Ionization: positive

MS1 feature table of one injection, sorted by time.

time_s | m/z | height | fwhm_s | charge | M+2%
1038 | 494.468 | 2.5e1 | 3 | - | -
1038 | 715.686 | 2.4e1 | 3 | - | -
1038 | 746.717 | 3.5e1 | 4 | - | -
1038 | 625.645 | 2.8e1 | 3 | - | -
1038 | 705.706 | 2.5e1 | 7 | - | -
1038 | 518.477 | 1.7e1 | 5 | - | -
1039 | 562.528 | 5.3e1 | 4 | - | -
1039 | 765.552 | 4.9e1 | 5 | - | -
1039 | 567.557 | 4.4e1 | 10 | - | -
1039 | 539.537 | 3.7e1 | 19 | - | -
1039 | 385.296 | 3.4e1 | 4 | - | -
1039 | 597.615 | 4.2e1 | 9 | - | -
1039 | 236.978 | 1.1e1 | 6 | - | -
1040 | 659.626 | 5.2e1 | 20 | - | -
1040 | 656.603 | 4.6e1 | 3 | - | -
1040 | 670.626 | 4.5e1 | 3 | - | -
1040 | 487.370 | 3.6e1 | 7 | - | -
1040 | 573.503 | 3.3e1 | 5 | - | -
1040 | 523.492 | 3.2e1 | 3 | - | -
1040 | 571.484 | 3.0e1 | 3 | - | -
1040 | 525.520 | 2.5e1 | 8 | - | -
1040 | 396.356 | 1.2e1 | 3 | - | -
1040 | 696.657 | 5.0e1 | 6 | - | -
1040 | 628.575 | 4.6e1 | 9 | - | -
1040 | 689.657 | 4.2e1 | 2 | - | -
1040 | 496.485 | 3.0e1 | 5 | - | -
1040 | 728.709 | 2.7e1 | 6 | - | -
1041 | 551.540 | 4.4e1 | 8 | - | -
1041 | 357.270 | 4.2e1 | 13 | - | -
1041 | 510.508 | 3.6e1 | 7 | - | -
1041 | 621.452 | 2.4e1 | 8 | - | -
1041 | 500.516 | 1.7e1 | 5 | - | -
1041 | 366.323 | 1.7e1 | 6 | - | -
1041 | 475.399 | 1.6e1 | 5 | - | -
1041 | 380.340 | 1.5e1 | 5 | - | -
1041 | 408.370 | 1.5e1 | 4 | - | -
1041 | 454.373 | 1.1e1 | 9 | - | -
1041 | 589.553 | 5.2e1 | 5 | - | -
1041 | 663.655 | 5.1e1 | 12 | - | -
1041 | 684.641 | 4.9e1 | 16 | - | -
1041 | 763.534 | 4.1e1 | 5 | - | -
1041 | 671.611 | 3.4e1 | 4 | - | -
1041 | 313.248 | 2.7e1 | 3 | - | -
1041 | 339.347 | 2.3e1 | 4 | - | -
1041 | 775.568 | 1.7e1 | 4 | - | -
1042 | 577.554 | 4.6e1 | 7 | - | -
1042 | 716.697 | 4.5e1 | 14 | - | -
1042 | 586.540 | 4.4e1 | 8 | - | -
1042 | 673.644 | 4.0e1 | 14 | - | -
1042 | 782.728 | 1.7e1 | 3 | - | -
1042 | 669.614 | 4.4e1 | 3 | - | -
1042 | 587.532 | 3.6e1 | 9 | - | -
1042 | 532.491 | 2.4e1 | 4 | - | -
1042 | 226.956 | 2.2e1 | 7 | - | -
1042 | 479.434 | 1.6e1 | 6 | - | -
1042 | 407.337 | 1.4e1 | 4 | - | -
1043 | 710.673 | 4.9e1 | 4 | - | -
1043 | 643.591 | 4.4e1 | 14 | - | -
1043 | 146.985 | 3.7e1 | 7 | - | -
1043 | 546.497 | 3.6e1 | 5 | - | -
1043 | 313.239 | 2.9e1 | 8 | - | -
1043 | 764.729 | 2.9e1 | 5 | - | -
1043 | 482.451 | 2.7e1 | 5 | - | -
1043 | 495.469 | 2.6e1 | 7 | - | -
1043 | 265.970 | 2.5e1 | 16 | - | -
1043 | 731.641 | 2.3e1 | 6 | - | -
1043 | 124.092 | 1.3e1 | 6 | - | -
1043 | 105.956 | 1.0e1 | 4 | - | -
1043 | 654.612 | 4.8e1 | 6 | - | -
1043 | 561.511 | 4.3e1 | 4 | - | -
1043 | 586.518 | 3.7e1 | 5 | - | -
1043 | 611.623 | 3.6e1 | 8 | - | -
1043 | 572.531 | 3.3e1 | 3 | - | -
1043 | 657.615 | 3.0e1 | 4 | - | -
1043 | 556.584 | 3.0e1 | 6 | - | -
1043 | 406.330 | 2.9e1 | 4 | - | -
1043 | 102.092 | 2.8e1 | 3 | - | -
1043 | 489.350 | 2.1e1 | 5 | - | -
1043 | 585.625 | 1.6e1 | 7 | - | -
1043 | 500.535 | 1.1e1 | 6 | - | -
1044 | 526.539 | 4.3e1 | 17 | - | -
1044 | 695.649 | 3.7e1 | 5 | - | -
1044 | 385.299 | 3.3e1 | 8 | - | -
1044 | 506.468 | 2.6e1 | 9 | - | -
1044 | 528.547 | 2.2e1 | 8 | - | -
1044 | 534.503 | 3.7e1 | 8 | - | -
1044 | 569.592 | 3.2e1 | 10 | - | -
1044 | 768.712 | 1.9e1 | 5 | - | -
1044 | 959.582 | 1.8e1 | 4 | - | -
1044 | 517.460 | 1.6e1 | 5 | - | -
1045 | 675.653 | 5.0e1 | 6 | - | -
1045 | 103.959 | 3.2e1 | 16 | - | -
1045 | 525.510 | 2.6e1 | 4 | - | -
1045 | 518.466 | 2.5e1 | 4 | - | -
1045 | 129.990 | 2.5e1 | 7 | - | -
1045 | 760.766 | 2.1e1 | 4 | - | -
1045 | 619.445 | 1.6e1 | 3 | - | -
1045 | 540.547 | 5.2e1 | 3 | - | -
1045 | 647.632 | 4.9e1 | 4 | - | -
1045 | 665.670 | 4.6e1 | 9 | - | -
1045 | 551.533 | 4.3e1 | 16 | - | -
1045 | 548.517 | 4.1e1 | 8 | - | -
1045 | 687.653 | 3.8e1 | 13 | - | -
1045 | 522.506 | 3.7e1 | 6 | - | -
1045 | 520.478 | 3.0e1 | 6 | - | -
1045 | 102.090 | 2.6e1 | 7 | - | -
1045 | 732.757 | 2.2e1 | 5 | - | -
1045 | 415.296 | 1.8e1 | 4 | - | -
1045 | 424.373 | 1.6e1 | 5 | - | -
1046 | 679.690 | 4.5e1 | 4 | - | -
1046 | 560.520 | 4.5e1 | 36 | - | -
1046 | 736.699 | 3.2e1 | 4 | - | -
1046 | 763.544 | 3.0e1 | 4 | - | -
1046 | 553.560 | 3.8e1 | 5 | - | -
1046 | 546.507 | 3.7e1 | 20 | - | -
1046 | 583.615 | 3.4e1 | 3 | - | -
1046 | 751.708 | 2.1e1 | 3 | - | -
1046 | 527.557 | 1.5e1 | 4 | - | -
1046 | 687.462 | 1.4e1 | 5 | - | -
1046 | 481.440 | 1.3e1 | 6 | - | -
1047 | 706.684 | 4.9e1 | 7 | - | -
1047 | 754.696 | 3.0e1 | 5 | - | -
1047 | 626.673 | 2.3e1 | 4 | - | -
1047 | 507.474 | 2.0e1 | 3 | - | -
1047 | 726.478 | 4.7e1 | 2 | - | -
1047 | 754.428 | 4.4e1 | 3 | - | -
1047 | 584.616 | 3.9e1 | 13 | - | -
1047 | 357.266 | 3.7e1 | 10 | - | -
1047 | 905.519 | 2.7e1 | 3 | - | -
1047 | 695.505 | 2.5e1 | 6 | - | -
1047 | 569.476 | 2.1e1 | 10 | - | -
1047 | 147.935 | 1.3e1 | 8 | - | -
1047 | 124.088 | 1.2e1 | 7 | - | -
1047 | 721.468 | 1.1e1 | 3 | - | -
1048 | 686.652 | 4.7e1 | 7 | - | -
1048 | 526.525 | 3.9e1 | 4 | - | -
1048 | 561.520 | 3.9e1 | 4 | - | -
1048 | 698.653 | 3.7e1 | 13 | - | -
1048 | 653.577 | 3.3e1 | 12 | - | -
1048 | 725.414 | 3.2e1 | 3 | - | -
1048 | 541.550 | 2.8e1 | 4 | - | -
1048 | 720.712 | 5.2e1 | 5 | - | -
1048 | 600.551 | 4.5e1 | 9 | - | -
1048 | 703.564 | 1.7e1 | 3 | - | -
1049 | 670.627 | 4.9e1 | 5 | - | -
1049 | 752.752 | 1.8e1 | 4 | - | -
1049 | 583.490 | 1.6e1 | 4 | - | -
1049 | 443.332 | 3.7e1 | 8 | - | -
1049 | 217.108 | 3.5e1 | 24 | - | -
1049 | 555.572 | 3.1e1 | 8 | - | -
1049 | 598.528 | 2.9e1 | 3 | - | -
1049 | 533.492 | 2.6e1 | 4 | - | -
1049 | 959.599 | 1.5e1 | 5 | - | -
1050 | 657.607 | 3.4e1 | 6 | - | -
1050 | 733.574 | 2.6e1 | 3 | - | -
1050 | 702.686 | 5.2e1 | 4 | - | -
1050 | 669.629 | 4.0e1 | 4 | - | -
1050 | 586.528 | 3.8e1 | 4 | - | -
1050 | 703.675 | 3.5e1 | 7 | - | -
1050 | 512.524 | 3.5e1 | 13 | - | -
1050 | 508.485 | 3.0e1 | 11 | - | -
1050 | 129.991 | 2.0e1 | 4 | - | -
1051 | 385.295 | 3.3e1 | 11 | - | -
1051 | 506.478 | 2.2e1 | 3 | - | -
1051 | 527.540 | 1.9e1 | 6 | - | -
1051 | 563.542 | 4.6e1 | 8 | - | -
1051 | 665.657 | 4.5e1 | 4 | - | -
1051 | 615.568 | 4.3e1 | 10 | - | -
1051 | 699.636 | 3.0e1 | 8 | - | -
1051 | 713.644 | 3.0e1 | 4 | - | -
1051 | 406.333 | 2.7e1 | 3 | - | -
1051 | 399.319 | 2.6e1 | 6 | - | -
1051 | 763.736 | 1.7e1 | 5 | - | -
1052 | 567.561 | 4.3e1 | 7 | - | -
1052 | 750.720 | 3.6e1 | 5 | - | -
1052 | 760.740 | 2.8e1 | 7 | - | -
1052 | 754.712 | 2.2e1 | 4 | - | -
1052 | 502.425 | 1.8e1 | 4 | - | -
1052 | 461.391 | 1.1e1 | 3 | - | -
1052 | 628.583 | 4.5e1 | 5 | - | -
1052 | 551.528 | 4.3e1 | 4 | - | -
1052 | 724.690 | 3.8e1 | 4 | - | -
1052 | 542.570 | 2.9e1 | 14 | - | -
1052 | 521.483 | 2.8e1 | 16 | - | -
1052 | 782.721 | 2.4e1 | 5 | - | -
1052 | 653.681 | 2.3e1 | 7 | - | -
1052 | 425.371 | 2.0e1 | 5 | - | -
1053 | 617.576 | 4.9e1 | 4 | - | -
1053 | 575.530 | 4.9e1 | 7 | - | -
1053 | 601.547 | 4.6e1 | 12 | - | -
1053 | 718.713 | 4.4e1 | 4 | - | -
1053 | 663.479 | 4.2e1 | 10 | - | -
1053 | 537.518 | 3.7e1 | 4 | - | -
1053 | 708.525 | 2.9e1 | 4 | - | -
1053 | 586.532 | 2.7e1 | 4 | - | -
1053 | 528.555 | 2.4e1 | 4 | - | -
1053 | 764.530 | 4.0e1 | 5 | - | -
1053 | 494.468 | 2.2e1 | 8 | - | -
1053 | 339.355 | 2.0e1 | 5 | - | -
1053 | 304.982 | 1.9e1 | 3 | - | -
